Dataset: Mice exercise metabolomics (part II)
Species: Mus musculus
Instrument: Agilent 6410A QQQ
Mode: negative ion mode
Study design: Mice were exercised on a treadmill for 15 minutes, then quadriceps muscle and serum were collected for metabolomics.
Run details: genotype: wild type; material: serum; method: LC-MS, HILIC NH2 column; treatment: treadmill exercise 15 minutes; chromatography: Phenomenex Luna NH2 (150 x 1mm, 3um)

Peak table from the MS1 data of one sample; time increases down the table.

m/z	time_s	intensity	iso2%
381.374	195	1.8e3	-
250.144	195	1.7e3	-
822.547	195	1.4e3	-
94.926	195	9.5e2	-
233.075	195	8.4e2	-
585.486	195	8.0e2	-
285.102	196	3.7e3	-
865.575	196	2.3e3	-
868.569	196	1.6e3	-
822.538	196	1.3e3	-
768.535	196	1.1e3	-
844.556	196	1.0e3	-
92.929	196	1.0e3	-
394.974	196	1.0e3	-
509.218	197	1.7e3	-
151.061	197	1.3e3	-
641.464	197	1.2e3	-
425.363	197	1.2e3	-
225.080	197	8.4e2	-
330.981	198	1.4e3	-
158.121	198	1.1e3	-
838.545	198	8.7e2	-
197.807	199	2.2e3	-
399.119	199	1.6e3	-
844.568	199	8.7e2	-
249.035	200	2.4e3	-
365.341	200	2.1e3	-
1073.707	200	8.3e2	-
841.543	201	2.4e3	-
353.340	201	2.1e3	-
564.276	201	1.8e3	-
130.993	201	1.5e3	-
411.348	201	1.1e3	-
559.272	201	1.1e3	-
586.260	201	1.0e3	-
366.342	201	9.6e2	-
258.074	202	2.2e3	-
199.805	202	1.0e3	-
738.516	202	1.0e3	-
219.044	202	9.2e2	-
303.200	202	8.9e2	-
242.078	203	2.8e3	-
274.058	203	1.2e3	-
195.811	204	1.7e3	-
134.895	204	1.7e3	-
141.018	204	1.6e3	-
767.533	204	1.1e3	-
527.393	205	3.0e3	-
193.059	205	2.1e3	-
260.072	205	8.7e2	-
369.127	206	4.0e3	47
390.268	206	3.7e3	-
563.368	206	1.8e3	48
367.108	206	1.8e3	-
222.099	206	1.6e3	-
397.332	206	1.4e3	-
341.269	206	1.3e3	-
280.983	206	1.3e3	-
278.055	206	1.3e3	-
736.520	206	1.1e3	-
491.235	206	1.1e3	-
197.028	206	1.1e3	-
544.966	206	1.1e3	-
545.256	206	1.0e3	-
534.271	206	1.0e3	-
555.387	206	9.6e2	-
645.326	206	8.8e2	-
225.081	206	8.1e2	-
793.533	207	1.3e3	-
550.262	207	1.3e3	-
557.241	207	1.2e3	-
529.383	208	9.0e2	-
275.168	209	1.8e3	-
561.356	209	1.7e3	-
388.249	209	1.6e3	-
218.038	209	1.3e3	-
383.320	209	1.2e3	-
549.356	209	9.0e2	-
541.225	210	1.7e3	-
293.181	210	1.3e3	-
355.115	210	1.1e3	-
536.341	210	1.0e3	-
525.379	211	4.0e3	-
513.379	211	2.0e3	-
968.522	211	1.2e3	-
535.340	212	3.4e3	41
501.366	212	1.1e3	-
386.239	212	8.9e2	-
323.170	213	2.7e3	-
362.237	213	1.7e3	-
969.519	213	1.5e3	34
369.297	213	1.1e3	-
521.324	213	1.0e3	-
85.030	213	9.2e2	-
312.297	214	3.1e3	-
967.518	214	2.0e3	-
335.295	214	1.3e3	-
323.292	214	8.2e2	-
923.566	215	1.3e3	-
367.351	215	1.1e3	-
511.362	215	1.1e3	-
177.043	215	1.0e3	-
271.087	215	9.8e2	-
357.279	216	2.6e3	-
230.987	216	1.4e3	-
151.062	216	9.9e2	-
367.233	217	2.0e3	-
486.351	217	1.0e3	-
983.496	217	8.5e2	-
333.279	218	2.8e3	-
298.282	218	1.2e3	-
915.585	219	1.5e3	-
485.348	220	2.7e3	-
283.139	220	1.6e3	-
143.040	220	1.1e3	-
508.303	220	8.1e2	-
308.268	221	3.8e3	-
296.267	221	8.2e2	-
463.326	222	1.5e3	-
899.566	223	3.8e3	36
507.300	223	2.3e3	-
309.156	223	1.9e3	-
366.217	223	1.4e3	-
946.516	223	1.3e3	-
298.280	223	9.5e2	-
960.487	223	9.5e2	-
497.352	223	8.2e2	-
319.241	224	1.9e3	-
891.594	224	1.3e3	-
218.034	224	9.8e2	-
509.323	224	9.8e2	-
299.254	225	9.3e2	-
180.063	225	8.5e2	-
113.025	226	3.1e3	-
897.551	226	2.0e3	-
895.538	226	1.9e3	-
471.333	227	1.5e3	-
905.521	227	1.2e3	-
541.374	227	8.8e2	-
379.250	228	1.9e3	-
961.487	228	1.2e3	-
321.236	228	9.7e2	-
341.214	229	2.1e3	-
209.078	229	1.1e3	-
959.484	230	1.6e3	-
875.553	230	1.1e3	-
627.498	231	1.4e3	-
340.210	231	1.3e3	-
507.322	231	1.1e3	-
293.245	231	9.4e2	-
457.319	231	8.1e2	-
377.235	232	3.1e3	-
121.030	232	2.5e3	-
249.151	232	1.4e3	-
483.300	232	1.3e3	-
241.074	232	1.2e3	-
321.230	232	1.1e3	-
219.045	232	1.1e3	-
462.310	232	8.7e2	-
461.312	233	2.9e3	-
71.015	233	1.5e3	-
171.102	233	1.0e3	-
849.550	234	1.9e3	-
851.564	234	9.8e2	-
941.492	234	8.4e2	-
295.138	234	8.2e2	-
443.305	234	8.2e2	-
459.297	235	2.4e3	-
855.503	235	2.3e3	-
847.537	235	1.5e3	-
875.539	235	1.2e3	-
513.348	235	9.0e2	-
318.231	235	8.1e2	-
895.522	236	1.7e3	-
207.133	236	1.7e3	-
261.058	236	1.1e3	-
823.535	237	2.4e3	23
271.228	237	2.3e3	-
481.315	237	1.4e3	-
893.497	237	1.1e3	-
831.503	238	2.9e3	-
821.520	238	2.8e3	-
201.023	238	2.4e3	-
375.223	238	1.6e3	-
291.212	238	1.5e3	-
481.321	238	1.1e3	-
901.559	238	8.4e2	-
216.037	239	3.8e3	-
130.993	239	1.4e3	-
128.072	239	1.2e3	-
460.305	239	8.6e2	-
311.281	240	1.4e3	-
280.986	240	1.3e3	-
101.025	240	1.3e3	-
141.018	240	1.0e3	-
330.981	240	9.2e2	-
285.267	241	1.7e3	-
805.489	241	1.1e3	-
819.510	241	8.9e2	-
180.990	242	1.1e3	-
